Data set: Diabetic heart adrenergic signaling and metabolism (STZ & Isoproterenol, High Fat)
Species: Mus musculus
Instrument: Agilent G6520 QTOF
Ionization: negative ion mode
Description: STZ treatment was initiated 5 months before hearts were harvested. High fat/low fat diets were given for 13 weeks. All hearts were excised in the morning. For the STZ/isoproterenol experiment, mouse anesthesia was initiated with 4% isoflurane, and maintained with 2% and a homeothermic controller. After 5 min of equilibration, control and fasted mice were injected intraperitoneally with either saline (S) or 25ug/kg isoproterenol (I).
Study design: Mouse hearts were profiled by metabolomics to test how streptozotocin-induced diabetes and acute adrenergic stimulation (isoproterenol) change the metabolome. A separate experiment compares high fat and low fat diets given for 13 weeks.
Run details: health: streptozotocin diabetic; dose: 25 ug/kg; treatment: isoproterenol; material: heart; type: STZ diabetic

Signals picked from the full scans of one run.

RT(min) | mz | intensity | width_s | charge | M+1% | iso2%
20.71 | 242.988 | 9.3e2 | 8 | - | - | -
20.71 | 512.769 | 8.3e2 | 13 | - | - | -
20.71 | 461.254 | 8.0e2 | 22 | - | - | -
20.74 | 134.888 | 1.1e3 | 22 | - | - | -
20.76 | 136.931 | 1.7e3 | 26 | - | - | -
20.76 | 178.954 | 1.0e3 | 16 | - | - | -
20.76 | 138.932 | 9.9e2 | 33 | - | - | -
20.78 | 295.869 | 1.3e3 | 30 | - | - | -
20.79 | 390.853 | 2.9e3 | 28 | - | - | -
20.79 | 313.879 | 1.7e3 | 26 | - | - | -
20.79 | 274.870 | 1.3e3 | 17 | - | - | -
20.81 | 392.848 | 1.1e3 | 10 | - | - | -
20.81 | 158.928 | 1.0e3 | 22 | - | - | -
20.83 | 276.875 | 1.4e3 | 8 | - | - | -
20.83 | 260.995 | 1.3e3 | 13 | - | - | -
20.83 | 152.920 | 1.1e3 | 30 | - | - | -
20.83 | 200.939 | 1.1e3 | 29 | - | - | -
20.83 | 398.837 | 1.0e3 | 14 | - | - | -
20.83 | 256.888 | 8.5e2 | 26 | - | - | -
20.84 | 372.843 | 3.7e3 | 33 | 1 | 25 | -
20.84 | 262.994 | 3.4e3 | 37 | - | - | -
20.84 | 432.808 | 2.0e3 | 26 | 1 | 27 | -
20.86 | 476.815 | 1.3e3 | 12 | - | - | -
20.86 | 384.952 | 1.1e3 | 19 | - | - | -
20.87 | 235.903 | 2.1e3 | 21 | - | - | -
20.91 | 292.877 | 1.3e3 | 6 | - | - | -
20.92 | 194.902 | 3.8e3 | 12 | - | - | -
20.92 | 336.880 | 1.8e3 | 12 | - | - | -
20.92 | 178.955 | 8.0e2 | 4 | - | - | -
20.96 | 338.878 | 1.3e3 | 31 | - | - | -
20.96 | 134.887 | 1.1e3 | 9 | - | - | -
20.96 | 155.937 | 9.5e2 | 18 | - | - | -
20.96 | 489.261 | 8.5e2 | 17 | - | - | -
20.97 | 116.945 | 1.1e3 | 12 | - | - | -
20.99 | 307.067 | 8.9e2 | 27 | - | - | -
20.99 | 938.970 | 8.8e2 | 49 | - | - | -
21.02 | 274.874 | 9.6e2 | 10 | - | - | -
21.02 | 201.015 | 8.3e2 | 27 | - | - | -
21.04 | 257.911 | 1.0e3 | 9 | - | - | -
21.09 | 807.973 | 1.8e3 | 10 | - | - | -
21.09 | 196.899 | 1.3e3 | 7 | - | - | -
21.09 | 134.891 | 1.1e3 | 10 | - | - | -
21.16 | 282.242 | 8.1e2 | 4 | - | - | -
21.19 | 112.931 | 1.0e3 | 16 | - | - | -
21.24 | 366.879 | 9.8e2 | 23 | - | - | -
21.24 | 138.934 | 9.8e2 | 28 | - | - | -
21.24 | 447.258 | 8.0e2 | 32 | - | - | -
21.26 | 287.900 | 1.6e3 | 28 | - | - | -
21.26 | 268.889 | 8.0e2 | 23 | - | - | -
21.27 | 210.922 | 2.4e3 | 29 | - | - | -
21.29 | 461.256 | 1.3e3 | 54 | - | - | -
21.29 | 260.996 | 1.3e3 | 12 | - | - | -
21.32 | 312.892 | 1.5e3 | 25 | - | - | -
21.32 | 337.885 | 9.9e2 | 32 | - | - | -
21.32 | 463.255 | 8.3e2 | 45 | - | - | -
21.34 | 292.880 | 3.7e3 | 29 | - | - | -
21.34 | 156.937 | 1.2e3 | 27 | - | - | -
21.34 | 476.075 | 1.1e3 | 8 | - | - | -
21.36 | 288.899 | 4.1e3 | 23 | - | - | -
21.36 | 310.890 | 2.2e3 | 29 | - | - | -
21.37 | 259.910 | 9.1e2 | 23 | - | - | -
21.37 | 311.894 | 8.9e2 | 21 | - | - | -
21.39 | 233.915 | 4.0e3 | 29 | - | - | -
21.39 | 364.876 | 1.7e3 | 25 | 1 | 34 | 57
21.39 | 487.264 | 1.2e3 | 51 | - | - | -
21.41 | 294.878 | 1.1e3 | 19 | - | - | -
21.41 | 260.906 | 9.3e2 | 15 | - | - | -
21.42 | 214.906 | 2.1e3 | 31 | - | - | -
21.44 | 208.925 | 4.7e3 | 32 | - | - | -
21.44 | 257.914 | 1.3e3 | 28 | - | - | -
21.44 | 116.949 | 1.2e3 | 26 | - | - | -
21.44 | 293.879 | 9.7e2 | 28 | - | - | -
21.44 | 489.263 | 8.5e2 | 25 | - | - | -
21.47 | 358.110 | 1.6e3 | 7 | 1 | 21 | -
21.50 | 344.098 | 9.5e2 | 9 | - | - | -
21.52 | 440.013 | 1.3e3 | 8 | - | - | -
21.52 | 261.063 | 1.0e3 | 12 | - | - | -
21.52 | 421.990 | 9.1e2 | 6 | - | - | -
21.54 | 384.019 | 4.7e3 | 9 | - | - | -
21.54 | 399.990 | 1.4e3 | 9 | - | - | -
21.54 | 270.880 | 1.1e3 | 9 | - | - | -
21.55 | 732.058 | 1.9e3 | 7 | - | - | -
21.55 | 247.047 | 1.9e3 | 17 | - | - | -
21.55 | 419.994 | 1.1e3 | 10 | - | - | -
21.59 | 229.005 | 3.1e3 | 13 | - | - | -
21.59 | 138.973 | 1.5e3 | 12 | - | - | -
21.60 | 466.978 | 2.5e3 | 20 | - | - | -
21.60 | 405.991 | 9.4e2 | 16 | - | - | -
21.62 | 407.991 | 2.0e3 | 13 | - | - | -
21.62 | 510.962 | 1.5e3 | 20 | 1 | 37 | -
21.62 | 312.889 | 1.1e3 | 10 | - | - | -
21.62 | 388.983 | 8.4e2 | 9 | - | - | -
21.64 | 210.992 | 4.7e3 | 19 | - | - | -
21.64 | 562.943 | 4.2e3 | 11 | 1 | 30 | 23
21.64 | 444.996 | 4.1e3 | 16 | - | - | -
21.64 | 426.976 | 2.2e3 | 19 | - | - | -
21.64 | 390.990 | 1.9e3 | 22 | - | - | -
21.64 | 640.920 | 1.4e3 | 9 | 1 | 37 | -
21.64 | 658.927 | 1.2e3 | 9 | 1 | 38 | -
21.64 | 528.973 | 1.2e3 | 19 | - | - | -
21.64 | 432.988 | 1.1e3 | 21 | - | - | -
21.64 | 747.299 | 9.1e2 | 11 | - | - | -
21.64 | 1087.067 | 8.1e2 | 15 | 1 | 47 | -
21.65 | 262.994 | 2.4e3 | 16 | - | - | -
21.65 | 1065.084 | 2.1e3 | 13 | - | - | -
21.65 | 577.040 | 1.6e3 | 14 | 1 | 24 | -
21.65 | 442.938 | 1.2e3 | 24 | - | - | -
21.65 | 484.964 | 1.2e3 | 13 | - | - | -
21.65 | 373.021 | 1.2e3 | 15 | - | - | -
21.67 | 733.021 | 3.7e3 | 16 | - | - | -
21.67 | 1043.103 | 3.4e3 | 13 | 1 | 41 | 16
21.67 | 450.999 | 3.2e3 | 20 | - | - | -
21.67 | 703.054 | 1.2e3 | 14 | - | - | -
21.67 | 482.958 | 8.1e2 | 23 | - | - | -
21.69 | 777.000 | 8.5e2 | 18 | - | - | -
21.70 | 739.028 | 2.7e3 | 16 | 1 | 31 | 13
21.70 | 755.014 | 2.6e3 | 14 | - | - | -
21.70 | 150.972 | 1.4e3 | 15 | - | - | -
21.70 | 267.063 | 1.3e3 | 22 | - | - | -
21.70 | 420.954 | 1.3e3 | 16 | - | - | -
21.70 | 719.036 | 1.3e3 | 16 | - | - | -
21.70 | 192.981 | 1.1e3 | 21 | - | - | -
21.70 | 449.998 | 1.0e3 | 18 | - | - | -
21.72 | 524.929 | 1.6e3 | 11 | 1 | 28 | -
21.72 | 350.034 | 1.3e3 | 17 | - | - | -
21.72 | 734.021 | 1.1e3 | 13 | - | - | -
21.74 | 385.983 | 1.4e3 | 10 | - | - | -
21.74 | 132.894 | 1.0e3 | 11 | - | - | -
21.75 | 178.881 | 1.9e3 | 7 | - | - | -
21.75 | 270.878 | 1.7e3 | 14 | - | - | -
21.75 | 117.923 | 1.4e3 | 10 | - | - | -
21.75 | 174.892 | 8.6e2 | 8 | - | - | -
21.77 | 192.903 | 3.2e3 | 12 | - | - | -
21.77 | 310.978 | 9.5e2 | 13 | - | - | -
21.79 | 159.885 | 2.6e3 | 11 | 1 | 14 | -
21.79 | 351.847 | 2.4e3 | 15 | - | - | -
21.79 | 352.846 | 1.6e3 | 16 | - | - | -
21.80 | 177.887 | 2.3e3 | 13 | - | - | -
21.80 | 137.885 | 8.4e2 | 11 | - | - | -
21.82 | 428.823 | 1.6e3 | 14 | - | - | -
21.84 | 428.963 | 9.3e2 | 8 | - | - | -
21.85 | 229.002 | 2.3e3 | 64 | - | - | -
21.87 | 357.064 | 3.4e3 | 4 | - | - | -
21.87 | 138.932 | 8.7e2 | 17 | - | - | -
21.92 | 280.499 | 8.3e2 | 8 | - | - | -
21.94 | 168.023 | 2.8e3 | 8 | - | - | -
21.94 | 303.072 | 2.7e3 | 9 | 1 | 14 | -
21.94 | 173.049 | 1.5e3 | 4 | - | - | -
21.94 | 285.062 | 1.1e3 | 5 | - | - | -
21.95 | 132.023 | 3.6e3 | 8 | - | - | -
21.95 | 280.001 | 2.9e3 | 11 | - | - | -
21.95 | 325.096 | 2.2e3 | 9 | - | - | -
21.95 | 114.998 | 1.4e3 | 9 | - | - | -
21.95 | 124.002 | 1.1e3 | 12 | - | - | -
21.97 | 202.026 | 3.1e3 | 8 | - | - | -
21.97 | 311.037 | 2.0e3 | 7 | - | - | -
21.97 | 227.059 | 1.4e3 | 9 | - | - | -
21.97 | 241.013 | 1.4e3 | 8 | - | - | -
21.97 | 96.004 | 1.0e3 | 8 | - | - | -
21.97 | 246.052 | 1.0e3 | 8 | - | - | -
21.97 | 275.094 | 8.8e2 | 4 | - | - | -
21.97 | 465.024 | 8.6e2 | 6 | - | - | -
21.99 | 588.126 | 2.4e3 | 7 | - | - | -
21.99 | 427.038 | 1.5e3 | 9 | - | - | -
21.99 | 422.073 | 9.7e2 | 11 | - | - | -
22.00 | 357.075 | 1.4e3 | 20 | - | - | -
22.02 | 397.993 | 1.2e3 | 7 | - | - | -
22.04 | 597.127 | 4.1e3 | 6 | 1 | 23 | -
22.04 | 684.119 | 1.8e3 | 10 | 1 | 26 | -
22.04 | 686.101 | 1.3e3 | 9 | - | - | -
22.04 | 338.884 | 9.1e2 | 14 | - | - | -
22.05 | 513.973 | 1.9e3 | 8 | 1 | 31 | -
22.05 | 331.068 | 1.4e3 | 4 | 2 | 55 | -
22.05 | 746.192 | 1.0e3 | 10 | - | - | -
22.09 | 332.845 | 8.7e2 | 16 | - | - | -
22.12 | 352.845 | 8.7e2 | 24 | - | - | -
22.13 | 214.906 | 1.5e3 | 23 | - | - | -
22.13 | 461.262 | 1.0e3 | 19 | - | - | -
22.15 | 275.006 | 1.3e3 | 7 | - | - | -
22.17 | 346.043 | 8.1e2 | 44 | - | - | -
22.18 | 136.883 | 8.5e2 | 12 | - | - | -
22.18 | 268.892 | 8.0e2 | 14 | - | - | -
22.22 | 665.047 | 2.7e3 | 11 | 1 | 29 | 16
22.22 | 310.890 | 2.1e3 | 26 | - | - | -
22.22 | 364.876 | 1.6e3 | 22 | - | - | -
22.22 | 332.016 | 1.2e3 | 12 | - | - | -
22.22 | 366.875 | 1.0e3 | 15 | - | - | -
22.27 | 559.049 | 1.1e3 | 47 | - | - | -
22.28 | 157.006 | 2.9e3 | 7 | - | - | -
22.28 | 287.901 | 1.3e3 | 25 | - | - | -
22.28 | 260.911 | 9.8e2 | 9 | - | - | -
22.28 | 131.027 | 8.8e2 | 7 | - | - | -
22.30 | 385.976 | 1.1e3 | 10 | - | - | -
22.30 | 487.266 | 9.7e2 | 66 | - | - | -
22.30 | 464.949 | 9.2e2 | 7 | - | - | -
22.32 | 386.972 | 4.2e3 | 8 | 1 | 27 | 15
22.32 | 308.997 | 3.0e3 | 8 | 1 | 20 | -
22.32 | 125.018 | 2.6e3 | 9 | - | - | -
22.32 | 116.953 | 1.2e3 | 20 | - | - | -
22.33 | 579.007 | 2.3e3 | 8 | - | - | -
22.33 | 580.025 | 1.2e3 | 42 | - | - | -
22.35 | 461.256 | 8.7e2 | 27 | - | - | -
22.35 | 176.037 | 8.1e2 | 38 | - | - | -
22.38 | 379.974 | 1.7e3 | 13 | - | - | -
22.38 | 85.025 | 1.2e3 | 12 | - | - | -
22.38 | 425.077 | 1.0e3 | 13 | - | - | -
22.40 | 456.951 | 2.2e3 | 13 | - | - | -
22.40 | 410.068 | 8.4e2 | 12 | - | - | -
22.40 | 256.226 | 8.3e2 | 103 | - | - | -
22.42 | 172.995 | 3.4e3 | 5 | - | - | -
22.42 | 134.029 | 1.8e3 | 12 | - | - | -
22.42 | 147.022 | 1.5e3 | 13 | - | - | -
22.42 | 380.975 | 1.5e3 | 12 | - | - | -
22.42 | 451.933 | 1.2e3 | 16 | - | - | -
22.42 | 179.021 | 1.1e3 | 9 | - | - | -
22.43 | 129.013 | 3.4e3 | 12 | 1 | 9 | -
22.43 | 377.979 | 3.0e3 | 14 | - | - | -
22.43 | 198.945 | 2.2e3 | 98 | - | - | -
22.45 | 293.985 | 4.2e3 | 12 | - | - | -
22.45 | 411.063 | 2.4e3 | 11 | - | - | -
22.45 | 196.027 | 1.2e3 | 12 | - | - | -
22.47 | 450.932 | 4.2e3 | 14 | - | - | -
22.47 | 300.004 | 2.1e3 | 11 | - | - | -
22.47 | 87.004 | 1.1e3 | 12 | - | - | -
22.47 | 417.082 | 1.1e3 | 11 | - | - | -
22.47 | 449.935 | 1.1e3 | 14 | - | - | -
22.48 | 620.000 | 3.9e3 | 10 | 1 | 27 | -
22.50 | 764.025 | 1.5e3 | 9 | - | - | -
22.50 | 528.909 | 8.4e2 | 13 | 1 | 47 | -
22.62 | 314.894 | 8.8e2 | 35 | - | - | -
22.62 | 357.074 | 8.0e2 | 41 | - | - | -
22.63 | 938.970 | 9.7e2 | 235 | - | - | -
22.67 | 461.253 | 8.6e2 | 11 | - | - | -
22.70 | 314.890 | 9.3e2 | 13 | - | - | -
22.73 | 194.900 | 3.0e3 | 27 | - | - | -
22.73 | 116.951 | 1.2e3 | 8 | - | - | -
22.73 | 196.966 | 1.1e3 | 8 | - | - | -
22.75 | 138.933 | 1.2e3 | 139 | - | - | -
22.77 | 366.875 | 9.3e2 | 19 | - | - | -
22.80 | 332.846 | 8.9e2 | 37 | - | - | -
22.85 | 168.982 | 1.8e3 | 8 | - | - | -
22.85 | 294.878 | 1.1e3 | 37 | - | - | -
22.85 | 311.894 | 1.0e3 | 64 | - | - | -
22.86 | 310.890 | 2.2e3 | 255 | - | - | -
22.90 | 272.872 | 2.7e3 | 55 | - | - | -
22.91 | 288.898 | 3.9e3 | 133 | - | - | -
22.95 | 433.279 | 9.3e2 | 60 | - | - | -
22.95 | 370.855 | 9.3e2 | 29 | - | - | -
23.00 | 314.896 | 9.1e2 | 25 | - | - | -
23.20 | 156.938 | 1.6e3 | 11 | - | - | -
23.21 | 370.854 | 9.0e2 | 56 | - | - | -
23.23 | 78.955 | 1.5e3 | 10 | - | - | -
23.25 | 324.924 | 2.5e3 | 9 | - | - | -
23.25 | 350.846 | 1.1e3 | 54 | - | - | -
23.25 | 347.027 | 1.1e3 | 32 | - | - | -
23.26 | 168.973 | 3.0e3 | 9 | - | - | -
23.26 | 156.938 | 1.6e3 | 215 | - | - | -
23.26 | 150.963 | 1.3e3 | 5 | - | - | -
23.28 | 402.900 | 1.5e3 | 8 | - | - | -
23.35 | 294.875 | 8.1e2 | 7 | - | - | -
23.36 | 116.953 | 1.7e3 | 32 | - | - | -
23.38 | 713.145 | 9.0e2 | 9 | - | - | -
23.38 | 407.267 | 8.7e2 | 8 | - | - | -
23.40 | 214.904 | 2.0e3 | 91 | - | - | -
23.46 | 234.912 | 4.0e3 | 270 | - | - | -
23.48 | 287.900 | 1.4e3 | 111 | - | - | -
23.49 | 350.843 | 8.7e2 | 16 | - | - | -
23.54 | 440.856 | 1.1e3 | 76 | - | - | -
23.56 | 364.875 | 2.2e3 | 96 | - | - | -
23.58 | 116.951 | 1.3e3 | 24 | - | - | -
23.59 | 418.094 | 1.5e3 | 11 | - | - | -
23.64 | 268.890 | 8.4e2 | 60 | - | - | -
23.68 | 313.896 | 8.4e2 | 15 | - | - | -
23.69 | 318.873 | 9.4e2 | 27 | - | - | -
23.73 | 136.930 | 4.0e3 | 330 | - | - | -
23.74 | 194.897 | 2.3e3 | 14 | - | - | -
23.74 | 194.925 | 1.6e3 | 14 | - | - | -
23.74 | 260.909 | 1.1e3 | 15 | - | - | -
23.76 | 230.907 | 9.5e2 | 23 | - | - | -
23.76 | 256.224 | 8.4e2 | 18 | - | - | -
23.78 | 233.033 | 8.2e2 | 13 | - | - | -
23.81 | 366.874 | 1.2e3 | 67 | - | - | -
23.86 | 335.888 | 1.6e3 | 128 | - | - | -
23.89 | 293.879 | 1.3e3 | 96 | - | - | -
23.91 | 535.066 | 3.1e3 | 39 | - | - | -
23.98 | 535.567 | 1.4e3 | 30 | - | - | -
24.06 | 229.002 | 1.3e3 | 35 | - | - | -
24.06 | 398.847 | 1.0e3 | 45 | - | - | -
24.06 | 536.065 | 9.5e2 | 18 | - | - | -
24.07 | 463.959 | 2.0e3 | 13 | - | - | -
24.07 | 397.850 | 1.5e3 | 19 | - | - | -
24.07 | 337.883 | 1.1e3 | 10 | - | - | -
24.07 | 347.026 | 9.6e2 | 47 | - | - | -
24.07 | 158.917 | 8.2e2 | 13 | - | - | -
24.09 | 407.994 | 1.2e3 | 10 | - | - | -
24.09 | 581.950 | 9.4e2 | 7 | - | - | -
24.11 | 262.994 | 3.7e3 | 24 | - | - | -
24.11 | 503.982 | 2.1e3 | 11 | - | - | -
24.11 | 474.826 | 1.7e3 | 34 | 1 | 46 | -
24.11 | 483.963 | 8.3e2 | 9 | - | - | -
24.12 | 396.850 | 3.3e3 | 224 | - | - | -
24.12 | 272.872 | 2.6e3 | 192 | - | - | -
24.12 | 346.043 | 1.2e3 | 16 | - | - | -
24.12 | 372.957 | 1.2e3 | 25 | - | - | -
24.12 | 330.903 | 1.0e3 | 16 | - | - | -
24.12 | 357.074 | 9.9e2 | 25 | - | - | -
24.12 | 469.963 | 8.7e2 | 11 | - | - | -
24.12 | 395.853 | 8.6e2 | 56 | - | - | -
24.12 | 456.814 | 8.5e2 | 47 | - | - | -
24.12 | 368.982 | 8.0e2 | 10 | - | - | -
24.14 | 525.964 | 8.9e2 | 14 | - | - | -
24.14 | 412.811 | 8.3e2 | 26 | - | - | -
24.16 | 534.789 | 1.0e3 | 35 | - | - | -
24.16 | 350.846 | 1.0e3 | 54 | - | - | -
24.17 | 116.951 | 1.7e3 | 28 | - | - | -
24.19 | 318.873 | 9.1e2 | 26 | - | - | -
24.22 | 1112.953 | 1.1e3 | 273 | - | - | -
24.26 | 293.879 | 1.0e3 | 5 | - | - | -
24.26 | 366.876 | 1.0e3 | 21 | - | - | -
24.27 | 338.975 | 2.1e3 | 12 | - | - | -
24.27 | 344.996 | 2.0e3 | 9 | - | - | -
24.27 | 259.910 | 1.5e3 | 124 | - | - | -
24.29 | 433.279 | 8.1e2 | 72 | - | - | -
24.39 | 260.907 | 1.1e3 | 133 | - | - | -
24.41 | 332.845 | 8.0e2 | 16 | - | - | -
24.42 | 318.873 | 8.0e2 | 25 | - | - | -
24.44 | 293.878 | 9.8e2 | 9 | - | - | -
24.47 | 260.910 | 9.4e2 | 17 | - | - | -
24.49 | 338.883 | 1.3e3 | 144 | - | - | -
24.49 | 397.851 | 1.2e3 | 15 | - | - | -
24.49 | 330.903 | 9.9e2 | 22 | - | - | -
24.52 | 314.892 | 1.3e3 | 103 | - | - | -
24.52 | 287.901 | 1.2e3 | 18 | - | - | -
24.52 | 176.038 | 1.1e3 | 11 | - | - | -
24.52 | 256.225 | 8.6e2 | 46 | - | - | -
24.54 | 280.227 | 9.3e2 | 4 | - | - | -
24.59 | 293.882 | 9.3e2 | 21 | - | - | -
24.61 | 233.034 | 8.0e2 | 8 | - | - | -
24.62 | 198.945 | 2.2e3 | 254 | - | - | -
24.62 | 260.906 | 1.2e3 | 6 | - | - | -
24.66 | 259.911 | 1.3e3 | 19 | - | - | -
24.69 | 230.908 | 9.0e2 | 9 | - | - | -
24.72 | 335.890 | 1.5e3 | 58 | - | - | -
24.74 | 506.009 | 1.2e3 | 5 | - | - | -
24.79 | 329.471 | 1.2e3 | 16 | - | - | -
24.79 | 347.039 | 9.6e2 | 14 | - | - | -
24.80 | 209.028 | 1.7e3 | 16 | - | - | -
24.82 | 294.879 | 1.4e3 | 38 | - | - | -
24.82 | 135.041 | 8.4e2 | 12 | - | - | -
24.84 | 269.508 | 4.1e3 | 16 | 2 | 24 | -
24.84 | 206.059 | 3.3e3 | 17 | - | - | -
24.84 | 599.991 | 2.9e3 | 14 | 1 | 26 | -
24.84 | 299.489 | 2.6e3 | 18 | - | - | -
24.84 | 266.078 | 2.4e3 | 18 | 1 | 19 | -
24.84 | 506.013 | 2.0e3 | 12 | - | - | -
24.84 | 78.955 | 1.6e3 | 18 | - | - | -
24.84 | 504.005 | 1.6e3 | 14 | 1 | 25 | -
24.84 | 711.919 | 8.7e2 | 83 | - | - | -
24.85 | 581.979 | 3.4e3 | 15 | 1 | 28 | 18
24.85 | 338.478 | 3.0e3 | 21 | 2 | 45 | -
24.85 | 261.004 | 3.0e3 | 16 | - | - | -
24.85 | 293.879 | 1.7e3 | 28 | - | - | -
24.85 | 562.005 | 1.6e3 | 16 | 1 | 24 | -
24.85 | 251.498 | 1.6e3 | 15 | 2 | 29 | -
24.85 | 625.986 | 1.5e3 | 13 | 1 | 23 | -
24.85 | 273.501 | 1.2e3 | 12 | - | - | -
24.85 | 114.998 | 1.1e3 | 20 | - | - | -
24.85 | 442.052 | 1.1e3 | 16 | - | - | -
24.85 | 238.509 | 1.0e3 | 12 | - | - | -
24.85 | 291.486 | 9.2e2 | 18 | - | - | -
24.85 | 541.989 | 9.1e2 | 18 | - | - | -
24.87 | 346.043 | 4.4e3 | 18 | - | - | -
24.87 | 290.486 | 4.1e3 | 20 | 2 | 32 | -
24.87 | 677.966 | 1.5e3 | 19 | 1 | 37 | -
24.87 | 250.048 | 1.4e3 | 16 | - | - | -
24.87 | 566.020 | 1.3e3 | 14 | - | - | -
24.87 | 659.954 | 1.1e3 | 15 | - | - | -
24.87 | 268.493 | 9.0e2 | 10 | - | - | -
24.89 | 172.516 | 3.7e3 | 16 | - | - | -
24.89 | 382.086 | 3.3e3 | 17 | 1 | 25 | -
24.89 | 312.489 | 2.5e3 | 15 | - | - | -
24.89 | 925.112 | 1.6e3 | 13 | - | - | -
24.89 | 370.855 | 1.3e3 | 61 | - | - | -
24.89 | 210.990 | 1.1e3 | 18 | - | - | -
24.89 | 162.070 | 1.1e3 | 16 | - | - | -
24.89 | 230.655 | 1.0e3 | 16 | - | - | -
24.89 | 947.086 | 8.9e2 | 11 | 1 | 54 | -
24.89 | 463.241 | 8.6e2 | 15 | - | - | -
24.90 | 299.492 | 2.7e3 | 22 | 1 | 25 | -
24.90 | 352.845 | 1.5e3 | 59 | 1 | 27 | -
24.90 | 329.475 | 1.3e3 | 18 | - | - | -
24.90 | 342.472 | 1.3e3 | 18 | 2 | 49 | -
24.90 | 418.062 | 1.2e3 | 16 | - | - | -
24.90 | 643.996 | 1.1e3 | 12 | - | - | -
24.92 | 308.997 | 4.4e3 | 21 | 2 | 58 | -
24.92 | 372.955 | 1.1e3 | 19 | - | - | -
24.92 | 377.466 | 1.0e3 | 22 | 2 | 48 | -
24.94 | 311.897 | 8.7e2 | 13 | - | - | -
24.95 | 122.962 | 1.6e3 | 287 | - | - | -
24.97 | 194.903 | 2.3e3 | 13 | - | - | -
